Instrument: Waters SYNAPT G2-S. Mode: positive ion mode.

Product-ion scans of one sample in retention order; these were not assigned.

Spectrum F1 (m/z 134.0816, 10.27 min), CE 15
mz,intensity
110.2496,100

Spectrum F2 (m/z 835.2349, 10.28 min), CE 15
mz,intensity
147.0670,49
207.0344,50
221.0855,91
222.0851,30
223.0858,25
266.9976,35
268.9981,34
281.0481,56
281.0552,37
282.0518,46
283.0448,34
283.0517,72
311.0230,25
355.0674,100
356.0701,84
357.0654,75
357.0755,26
358.0637,37

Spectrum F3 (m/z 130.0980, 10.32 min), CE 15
mz,intensity
129.9439,100

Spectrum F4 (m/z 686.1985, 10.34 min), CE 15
mz,intensity
147.0673,42
207.0332,69
208.0336,34
221.0846,70
267.0008,24
268.9961,24
281.0531,42
282.0501,35
341.0176,100
342.0154,75
343.0181,53
355.0711,39
356.0701,26
357.0667,24
429.0896,23
430.0873,39
431.0823,50
686.1935,30

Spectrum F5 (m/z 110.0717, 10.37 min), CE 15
mz,intensity
110.0695,59
110.0742,100

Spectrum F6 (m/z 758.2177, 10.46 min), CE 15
mz,intensity
147.0660,24
149.0447,7
207.0311,14
221.0832,35
281.0510,100
282.0504,21
283.0514,13
326.9688,14
341.0179,43
342.0147,11
343.0186,7
355.0667,17
415.0396,11
416.0337,8
429.0866,14
430.0847,7
503.1076,10
758.2085,8

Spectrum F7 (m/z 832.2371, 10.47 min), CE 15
mz,intensity
147.0660,16
207.0344,15
221.0839,37
221.0899,8
222.0867,10
266.9974,25
267.0039,7
267.9986,7
281.0500,52
282.0523,14
283.0479,6
326.9647,10
341.0168,21
355.0687,100
356.0715,20
357.0680,16
415.0342,11
832.2414,6

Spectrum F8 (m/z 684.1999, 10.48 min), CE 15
mz,intensity
147.0663,37
207.0287,14
207.0345,16
221.0807,18
221.0866,18
267.0001,25
281.0517,24
324.9900,11
341.0167,100
342.0111,12
342.0207,17
343.0148,16
355.0703,40
400.9818,13
429.0886,47
430.0915,9
431.0873,14
684.1979,10

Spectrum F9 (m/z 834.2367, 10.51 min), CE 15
mz,intensity
147.0662,25
207.0318,20
208.0303,13
221.0853,60
266.9990,43
268.0009,25
281.0503,90
282.0504,47
283.0484,23
326.9684,14
341.0175,34
355.0704,100
356.0692,85
357.0675,83
358.0660,14
415.0365,13
430.0907,17
834.2438,18

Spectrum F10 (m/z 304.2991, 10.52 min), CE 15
mz,intensity
112.1145,16
130.0671,17
130.1250,12
137.0590,11
148.0227,15
185.0723,18
188.1592,13
212.2341,57
212.2401,66
222.8230,16
227.8658,14
262.1844,16
265.1777,24
266.9955,12
272.1674,37
274.8866,12
290.1774,15
304.2961,100

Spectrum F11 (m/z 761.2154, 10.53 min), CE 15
mz,intensity
184.0756,14
207.0305,16
209.0283,14
221.0852,35
222.0852,32
266.9975,22
268.9976,12
281.0524,100
282.0497,59
283.0494,50
328.9618,18
341.0166,25
342.0177,31
343.0072,14
343.0193,40
357.0667,14
415.0420,14
417.0387,14

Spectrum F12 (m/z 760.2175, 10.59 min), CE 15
mz,intensity
147.0659,26
149.0465,15
207.0302,14
221.0842,30
223.0808,16
281.0500,100
282.0457,20
282.0520,30
283.0466,51
341.0148,35
342.0146,21
342.0232,15
343.0143,25
355.0698,16
431.0849,14
503.1099,14
505.1057,14
760.2213,16

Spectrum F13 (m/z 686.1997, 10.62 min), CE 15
mz,intensity
147.0655,62
207.0319,66
209.0296,29
221.0813,43
221.0893,27
266.9942,28
282.0536,40
283.0482,28
324.9848,27
341.0180,78
342.0182,100
343.0149,81
343.0253,30
355.0674,32
356.0731,38
357.0699,27
430.0903,61
431.0812,53

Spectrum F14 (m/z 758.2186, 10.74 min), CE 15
mz,intensity
147.0659,23
149.0441,10
207.0327,19
221.0844,31
266.9989,10
281.0498,100
282.0516,16
283.0472,10
326.9636,16
341.0178,41
342.0156,9
355.0670,17
415.0345,16
429.0817,7
429.0934,7
430.0862,6
503.1059,17
758.2167,9

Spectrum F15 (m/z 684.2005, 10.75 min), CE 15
mz,intensity
147.0665,13
149.0446,12
207.0332,38
208.0334,12
221.0837,45
222.0847,10
266.9950,22
281.0509,21
324.9857,10
341.0164,100
342.0189,28
343.0138,19
355.0708,43
356.0648,11
400.9828,21
429.0877,51
430.0878,11
684.1988,14

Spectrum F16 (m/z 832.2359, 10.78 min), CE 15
mz,intensity
147.0671,18
207.0326,16
221.0846,57
222.0836,11
266.9987,34
281.0512,64
282.0562,8
283.0477,13
326.9652,12
341.0142,10
341.0214,12
355.0681,100
356.0701,26
357.0744,10
400.9831,13
415.0351,13
416.0356,8
832.2266,9

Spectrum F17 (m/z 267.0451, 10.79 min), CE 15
mz,intensity
104.9969,88
144.0671,50
148.0904,87
162.0924,50
176.0786,73
177.0129,85
179.0593,62
180.1714,71
181.1777,58
189.1608,58
192.9771,52
205.0995,58
213.0834,54
213.8514,67
241.0754,52
250.9687,100
252.9437,73
257.0811,69

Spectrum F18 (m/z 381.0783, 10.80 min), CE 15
mz,intensity
128.9524,45
136.0612,24
148.0819,22
162.0935,56
168.0110,26
189.0596,22
190.1268,95
204.1272,39
212.1068,22
234.9323,36
251.0477,33
252.1573,41
311.2925,31
322.0300,29
341.0226,100
351.1795,26
355.1040,39
365.4233,36

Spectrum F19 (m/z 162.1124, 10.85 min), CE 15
mz,intensity
102.0930,19
103.0405,18
105.9550,47
115.0549,16
118.0871,25
120.9825,13
143.0706,13
145.0779,26
150.0226,16
162.1150,100

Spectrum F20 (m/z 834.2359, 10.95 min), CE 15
mz,intensity
147.0658,31
207.0294,16
207.0343,15
221.0839,61
222.0875,14
266.9980,74
281.0514,100
282.0528,28
283.0488,20
341.0098,12
341.0183,25
342.0166,16
355.0682,79
356.0668,52
356.0761,29
357.0697,41
358.0685,17
834.2484,23

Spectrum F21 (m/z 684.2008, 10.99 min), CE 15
mz,intensity
147.0665,17
149.0441,9
207.0324,40
221.0845,35
222.0855,16
267.0009,19
268.9958,9
281.0508,32
324.9851,13
341.0179,100
342.0175,42
343.0125,16
355.0672,33
400.9802,12
429.0871,45
430.0887,25
431.0819,16
684.1960,13

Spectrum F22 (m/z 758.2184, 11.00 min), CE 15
mz,intensity
147.0659,23
149.0444,7
207.0329,20
221.0826,17
222.0857,6
266.9977,11
281.0513,100
282.0510,34
283.0490,8
326.9636,16
341.0175,33
342.0184,11
343.0118,6
355.0681,25
415.0371,15
429.0867,7
503.1069,10
758.2235,11

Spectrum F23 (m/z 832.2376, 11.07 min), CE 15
mz,intensity
147.0675,11
149.0452,9
207.0314,7
221.0847,50
222.0835,9
266.9984,24
267.9991,7
281.0508,61
282.0505,18
326.9650,9
341.0163,24
355.0698,100
356.0691,27
356.0783,6
357.0680,14
400.9796,7
415.0348,8
832.2433,9

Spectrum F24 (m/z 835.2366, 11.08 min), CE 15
mz,intensity
147.0658,24
221.0862,62
222.0819,30
266.9973,58
267.9987,21
268.9985,26
281.0529,100
282.0534,54
283.0477,42
341.0191,40
342.0176,18
355.0718,68
356.0650,36
356.0731,64
357.0646,80
357.0764,25
358.0638,19
417.0324,27

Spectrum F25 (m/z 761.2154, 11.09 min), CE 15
mz,intensity
147.0655,33
149.0438,29
184.0736,27
208.0318,26
221.0830,43
222.0855,28
267.0000,19
281.0450,30
281.0510,100
282.0483,48
282.0569,35
283.0489,86
284.0520,44
328.9630,23
342.0197,23
343.0117,47
344.0138,25
416.0387,29

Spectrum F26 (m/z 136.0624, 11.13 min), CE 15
mz,intensity
117.9433,46
119.0361,62
120.0397,100
122.0618,42
125.0966,90

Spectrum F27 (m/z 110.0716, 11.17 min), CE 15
mz,intensity
107.0112,67
107.0515,100
110.0720,93

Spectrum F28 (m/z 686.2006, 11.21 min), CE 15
mz,intensity
149.0443,21
209.0314,30
221.0836,54
266.9978,21
267.9999,24
281.0545,21
282.0507,26
324.9861,26
341.0179,100
342.0116,31
342.0198,37
343.0147,68
355.0710,32
356.0668,29
429.0910,26
430.0825,32
430.0952,23
431.0862,44

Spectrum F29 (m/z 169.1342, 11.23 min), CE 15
mz,intensity
124.0895,100
126.0463,32
126.0931,70
140.9650,58
150.0384,65
151.0847,32
156.9640,40
169.1309,40

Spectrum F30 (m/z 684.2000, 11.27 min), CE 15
mz,intensity
147.0658,19
207.0328,41
221.0827,34
222.0834,8
266.9985,21
281.0495,25
324.9854,14
341.0175,100
342.0182,24
343.0135,23
355.0695,32
356.0632,9
356.0720,9
400.9817,13
429.0860,52
430.0911,15
431.0827,16
684.2058,8

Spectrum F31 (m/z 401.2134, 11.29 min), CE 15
mz,intensity
112.0876,35
149.0247,30
179.0843,30
180.8860,30
208.1117,29
227.1362,34
243.1402,57
255.1425,46
286.0489,26
286.1524,47
301.9178,27
305.2262,44
323.1684,29
342.0210,34
366.6558,30
385.2606,33
401.2075,100
401.2189,58

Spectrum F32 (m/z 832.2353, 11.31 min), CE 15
mz,intensity
147.0658,15
149.0448,9
207.0326,13
221.0831,42
222.0831,8
266.9977,23
267.0034,7
268.0012,6
281.0508,72
282.0509,20
326.9628,9
341.0169,31
343.0148,6
355.0693,100
356.0709,29
357.0660,20
415.0338,6
429.0858,9

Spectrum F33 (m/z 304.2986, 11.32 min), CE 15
mz,intensity
119.0613,15
159.1068,8
176.9472,12
182.9228,14
200.9330,10
210.0936,7
212.2371,100
214.0879,11
222.9531,17
239.9521,8
245.1653,8
250.0938,9
261.1162,7
266.9957,8
272.1609,7
276.8976,9
290.1752,9
304.2957,68

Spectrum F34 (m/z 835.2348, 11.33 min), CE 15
mz,intensity
147.0649,45
221.0864,52
223.0809,32
266.9997,50
268.9981,25
281.0488,65
282.0554,28
283.0482,32
326.9639,23
341.0173,30
355.0685,100
356.0689,35
356.0757,21
357.0664,81
400.9834,22
417.0369,22
431.0830,26
835.2341,35

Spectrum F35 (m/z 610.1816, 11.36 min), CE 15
mz,intensity
147.0643,15
207.0310,19
221.0837,87
222.0836,19
266.9976,58
267.9938,21
281.0455,30
281.0503,63
283.0516,25
326.9669,18
355.0704,100
355.9778,16
356.0704,53
357.0673,30
373.1268,16
402.9830,25
415.0355,15
531.1750,16

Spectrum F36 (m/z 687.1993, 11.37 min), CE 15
mz,intensity
147.0667,56
207.0351,57
208.0305,27
209.0288,27
222.0863,36
268.9957,30
281.0463,31
282.0521,40
283.0480,36
341.0199,60
343.0060,31
343.0166,100
343.0302,45
344.0183,42
355.0674,63
356.0710,26
431.0870,74
433.0820,33

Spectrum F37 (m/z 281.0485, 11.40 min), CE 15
mz,intensity
139.0146,11
164.9120,11
174.0611,29
175.1446,15
178.9632,13
180.9114,17
191.0012,39
198.9184,100
198.9235,28
199.9172,14
200.9168,17
202.0468,13
214.1073,22
216.9282,22
225.0409,17
248.9897,47
250.9715,13
265.0232,15

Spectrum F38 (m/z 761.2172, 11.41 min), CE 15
mz,intensity
147.0638,14
207.0310,24
221.0879,32
222.0820,13
223.0826,14
266.9971,26
281.0511,100
282.0486,47
283.0461,43
327.9670,26
328.9622,15
341.0204,35
342.0132,15
343.0145,31
345.0110,14
356.0667,18
357.0648,15
761.2192,21

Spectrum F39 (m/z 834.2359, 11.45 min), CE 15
mz,intensity
147.0658,35
207.0322,24
221.0849,51
222.0845,27
223.0823,18
266.9975,24
268.0003,25
281.0500,77
282.0504,45
283.0493,40
341.0198,32
355.0673,100
356.0694,72
357.0704,30
358.0687,18
400.9818,15
415.0349,18
834.2408,22

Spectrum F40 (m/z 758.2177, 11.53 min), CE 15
mz,intensity
147.0643,24
207.0315,18
221.0844,34
222.0851,8
267.0000,13
281.0509,100
282.0513,30
326.9590,7
326.9675,12
341.0152,42
342.0218,11
355.0687,20
415.0370,17
429.0848,10
503.0997,10
503.1109,9
504.1059,7
758.2089,11

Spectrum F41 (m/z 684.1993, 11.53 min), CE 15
mz,intensity
147.0666,30
207.0326,40
221.0854,38
266.9977,26
267.9984,13
281.0480,31
324.9846,22
341.0174,100
342.0115,15
342.0180,42
343.0156,12
355.0688,42
356.0733,16
400.9880,13
429.0871,57
430.0879,17
431.0853,17
684.2051,16

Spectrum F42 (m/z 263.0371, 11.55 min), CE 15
mz,intensity
108.0783,61
110.0634,94
111.0888,76
122.9568,94
135.0828,88
137.0877,58
163.9895,73
175.1390,58
178.9598,64
187.1471,70
189.0288,73
190.9997,58
199.1219,58
200.9329,70
207.0151,64
224.0604,73
248.0908,94
248.9866,100

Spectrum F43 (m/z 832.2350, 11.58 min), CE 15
mz,intensity
147.0659,19
149.0441,8
207.0319,24
221.0850,43
222.0830,12
267.0003,29
281.0503,68
326.9661,8
341.0171,33
343.0130,9
355.0681,100
356.0695,38
357.0635,15
357.0702,12
400.9830,10
415.0362,14
429.0879,11
832.2300,12

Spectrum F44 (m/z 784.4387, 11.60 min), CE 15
mz,intensity
145.0993,11
168.1161,14
184.0687,37
184.0750,94
284.1238,14
301.1865,15
323.1329,12
359.1559,18
479.2258,11
598.4019,13
606.0899,12
669.3901,11
701.9177,14
702.2399,16
705.9360,19
737.6085,18
763.4666,17
784.4427,100

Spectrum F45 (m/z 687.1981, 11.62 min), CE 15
mz,intensity
147.0664,40
207.0320,70
221.0842,100
222.0888,26
282.0528,28
283.0471,29
325.9913,25
341.0148,49
342.0155,24
343.0096,40
343.0168,53
355.0617,34
355.0736,34
357.0676,33
431.0793,48
431.0917,38
432.0865,25
644.1873,40

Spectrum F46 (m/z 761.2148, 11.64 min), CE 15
mz,intensity
148.0685,25
184.0741,15
207.0353,21
208.0325,17
221.0854,43
221.0921,16
223.0824,20
281.0496,100
282.0488,31
282.0552,34
283.0470,50
325.9874,20
341.0194,36
343.0147,36
357.0704,19
409.3739,16
417.0355,28
505.1005,28

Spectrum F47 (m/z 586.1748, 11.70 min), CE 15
mz,intensity
123.0116,30
127.0344,33
184.0982,57
184.1920,29
259.1104,100
385.1408,29
389.1475,34
444.2097,60
445.2162,63
446.2040,29
446.2143,33
462.2134,80
462.2266,41
464.2148,32
542.1819,76
542.1929,55
543.1821,43
586.1756,33

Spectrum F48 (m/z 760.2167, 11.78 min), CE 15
mz,intensity
147.0675,31
207.0327,16
221.0842,23
222.0843,14
266.9971,20
281.0499,100
282.0475,28
282.0556,27
283.0503,34
341.0164,31
342.0172,26
343.0178,24
355.0710,19
356.0697,11
415.0334,10
416.0357,10
505.1018,11
760.2117,11

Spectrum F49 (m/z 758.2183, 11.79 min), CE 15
mz,intensity
147.0656,29
207.0300,15
207.0343,18
221.0833,29
222.0832,8
281.0506,100
282.0519,30
283.0458,9
324.9859,8
326.9679,14
341.0169,51
342.0139,9
355.0672,18
415.0309,9
415.0398,13
429.0864,26
503.1070,20
758.2200,27

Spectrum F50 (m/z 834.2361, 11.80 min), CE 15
mz,intensity
147.0660,51
149.0442,18
207.0327,23
221.0847,44
222.0855,18
266.9987,30
267.9966,18
281.0524,78
282.0508,45
283.0515,22
326.9655,22
327.9639,21
341.0222,26
355.0695,100
356.0652,21
356.0729,39
357.0646,58
401.9839,14

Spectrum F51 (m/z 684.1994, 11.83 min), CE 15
mz,intensity
147.0657,19
149.0442,14
207.0307,34
221.0835,29
225.0421,8
266.9941,8
266.9999,24
281.0493,17
341.0166,100
342.0181,31
343.0166,20
355.0707,31
356.0704,11
357.0655,11
400.9858,21
429.0863,43
430.0880,19
431.0844,8

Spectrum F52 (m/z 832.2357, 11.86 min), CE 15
mz,intensity
147.0646,19
207.0293,10
207.0347,13
221.0853,51
222.0854,9
266.9988,39
281.0500,77
282.0531,15
283.0490,14
326.9640,18
341.0163,45
355.0691,100
356.0701,44
357.0688,19
400.9872,11
415.0339,16
429.0904,12
832.2330,13

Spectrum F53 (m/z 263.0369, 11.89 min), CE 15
mz,intensity
121.0880,40
134.1147,100
151.0754,62
173.9925,88
174.1116,37
179.9642,36
181.0002,55
181.1566,48
191.0870,54
193.0642,40
204.9775,53
205.0874,41
208.0090,40
208.1904,57
230.0937,36
232.9604,38
239.1823,41
246.1716,36

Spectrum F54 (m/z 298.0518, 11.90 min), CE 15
mz,intensity
120.9538,23
126.0582,22
131.0453,34
135.1092,30
156.9639,24
163.0231,21
175.1519,50
196.1342,46
198.9175,100
205.0150,22
222.9352,27
235.1449,25
248.9884,45
249.9850,26
265.0200,46
281.0484,63
281.0550,24
282.0459,36

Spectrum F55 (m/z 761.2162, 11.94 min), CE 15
mz,intensity
147.0648,34
148.0697,16
221.0845,41
222.0835,24
267.0008,16
281.0500,85
281.0584,26
282.0486,31
283.0476,100
328.9587,21
341.0135,30
342.0170,27
343.0149,65
358.0685,15
415.0354,24
429.0880,23
506.1074,16
761.2093,20

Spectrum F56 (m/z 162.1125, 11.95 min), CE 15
mz,intensity
122.0599,100
123.0472,49
123.0806,78
136.0881,80
160.0676,56
162.1147,78

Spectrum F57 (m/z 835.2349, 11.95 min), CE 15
mz,intensity
147.0671,26
207.0331,26
221.0849,46
222.0829,22
223.0801,27
266.9997,53
268.9958,23
281.0513,100
283.0485,35
283.0557,23
341.0197,25
342.0182,29
355.0626,28
355.0715,44
356.0726,89
357.0672,88
400.9839,27
417.0338,22

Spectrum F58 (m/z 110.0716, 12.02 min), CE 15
mz,intensity
110.0719,38
110.0761,100

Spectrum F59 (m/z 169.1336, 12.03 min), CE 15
mz,intensity
108.0564,20
109.0780,12
116.1089,28
120.9402,12
122.0884,13
122.9568,15
124.0866,100
125.0694,12
125.0889,15
139.0517,15
141.9688,12
150.0378,22
152.0648,33
153.0708,18

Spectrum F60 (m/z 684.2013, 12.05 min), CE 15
mz,intensity
147.0651,20
207.0322,50
208.0316,10
221.0847,52
222.0839,13
225.0415,11
266.9993,41
281.0487,28
324.9889,13
341.0172,100
342.0173,34
355.0661,40
357.0719,11
400.9858,14
429.0886,50
430.0878,27
431.0814,12
684.1976,17

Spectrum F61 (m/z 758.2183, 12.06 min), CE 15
mz,intensity
147.0657,25
184.0749,9
207.0328,22
221.0840,35
222.0868,9
266.9987,19
281.0509,100
282.0501,23
283.0480,13
326.9636,17
341.0190,48
342.0196,11
343.0157,11
355.0688,20
415.0357,27
429.0884,18
503.1094,9
758.2209,11

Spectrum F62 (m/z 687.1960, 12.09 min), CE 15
mz,intensity
147.0678,26
207.0315,40
221.0881,27
267.9973,17
268.9965,15
281.0492,17
323.3296,18
341.0159,31
342.0173,25
343.0155,100
344.0217,18
356.0687,24
357.0645,25
429.0889,15
430.0850,15
431.0852,45
560.3370,17
687.1946,19

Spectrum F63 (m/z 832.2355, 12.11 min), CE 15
mz,intensity
147.0672,21
207.0309,19
221.0846,52
222.0832,7
266.9996,29
267.9989,10
281.0504,93
282.0526,14
326.9656,20
327.9677,10
341.0182,33
342.0179,11
355.0691,100
356.0687,39
357.0668,16
415.0293,9
429.0873,9
832.2468,17

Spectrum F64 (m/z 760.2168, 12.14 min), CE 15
mz,intensity
147.0668,32
207.0332,26
221.0797,13
221.0866,23
281.0510,100
282.0515,48
283.0479,36
326.9686,19
341.0167,30
343.0150,23
355.0692,18
356.0695,13
357.0722,18
415.0343,12
416.0361,12
417.0354,15
431.0878,14
760.2191,15

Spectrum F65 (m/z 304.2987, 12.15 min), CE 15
mz,intensity
137.1342,15
162.1119,10
170.0585,10
178.9631,10
182.9228,53
183.9202,13
198.9192,17
206.1130,10
212.2369,100
213.2353,12
214.9515,21
217.8341,11
222.9556,42
229.0195,9
240.9668,12
248.9560,9
262.1813,18
304.2947,54

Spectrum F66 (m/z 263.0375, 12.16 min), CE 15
mz,intensity
120.0825,97
132.0918,66
134.1187,63
135.1054,66
136.1094,54
148.0866,57
160.0392,66
164.0263,63
175.1089,69
187.0763,100
202.0777,91
206.0583,60
218.1555,83
235.2133,54
246.9456,57
247.0949,69
248.9948,69
249.1980,91

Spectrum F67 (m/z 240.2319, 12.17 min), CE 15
mz,intensity
117.0572,21
125.0321,20
126.0581,100
132.0474,30
138.9493,32
139.9637,27
140.0040,20
156.0943,20
162.1279,24
163.1211,58
165.1059,24
186.1111,22
191.0015,29
191.0533,37
195.1120,19
206.1020,26
214.1586,29
224.1649,19

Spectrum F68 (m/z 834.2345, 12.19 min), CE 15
mz,intensity
147.0653,50
149.0437,16
207.0296,18
221.0842,56
222.0856,45
223.0820,25
266.9962,44
268.9941,16
281.0503,92
282.0468,32
283.0489,36
343.0144,20
355.0668,92
356.0705,94
357.0647,100
400.9804,16
415.0385,23
834.2367,45

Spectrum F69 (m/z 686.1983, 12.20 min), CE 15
mz,intensity
147.0657,26
207.0338,55
221.0799,22
221.0861,34
266.9977,32
267.9961,28
268.9991,33
281.0522,40
341.0167,100
342.0149,82
343.0062,24
343.0164,70
344.0166,26
355.0732,38
357.0724,25
430.0886,39
431.0867,75
686.2000,47

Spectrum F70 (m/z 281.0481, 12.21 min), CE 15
mz,intensity
110.0988,20
126.0596,13
167.0358,13
184.1155,16
197.0947,22
198.9160,100
198.9203,39
199.9165,19
200.9236,19
205.0195,13
209.0288,19
216.9292,21
239.8581,15
248.9880,63
249.9840,18
250.9784,19
251.0060,22
268.9929,12

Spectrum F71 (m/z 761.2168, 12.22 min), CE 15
mz,intensity
147.0657,57
149.0445,16
207.0328,31
209.0266,13
221.0853,22
222.0821,15
281.0522,100
282.0495,40
283.0479,49
285.0452,16
328.9632,16
341.0121,28
342.0134,29
343.0152,56
344.0115,15
345.0137,13
431.0897,33
761.2247,35

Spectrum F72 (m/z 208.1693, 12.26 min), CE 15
mz,intensity
122.9576,27
123.0662,7
140.9659,11
150.0913,8
151.0957,8
162.0922,20
165.1105,9
176.1060,15
177.1158,20
178.1164,16
178.1247,66
179.1558,11
192.1374,100
193.1430,54
194.1468,7
195.1114,8
208.1663,68
208.1731,22

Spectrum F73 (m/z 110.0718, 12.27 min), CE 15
mz,intensity
110.0740,100

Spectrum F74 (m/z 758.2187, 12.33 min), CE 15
mz,intensity
147.0657,32
149.0459,10
207.0301,11
207.0347,16
221.0849,33
281.0506,100
282.0504,29
283.0496,15
326.9659,20
341.0176,46
342.0166,16
343.0153,12
355.0674,16
415.0345,18
429.0881,20
430.0840,9
503.1072,15
758.2228,13
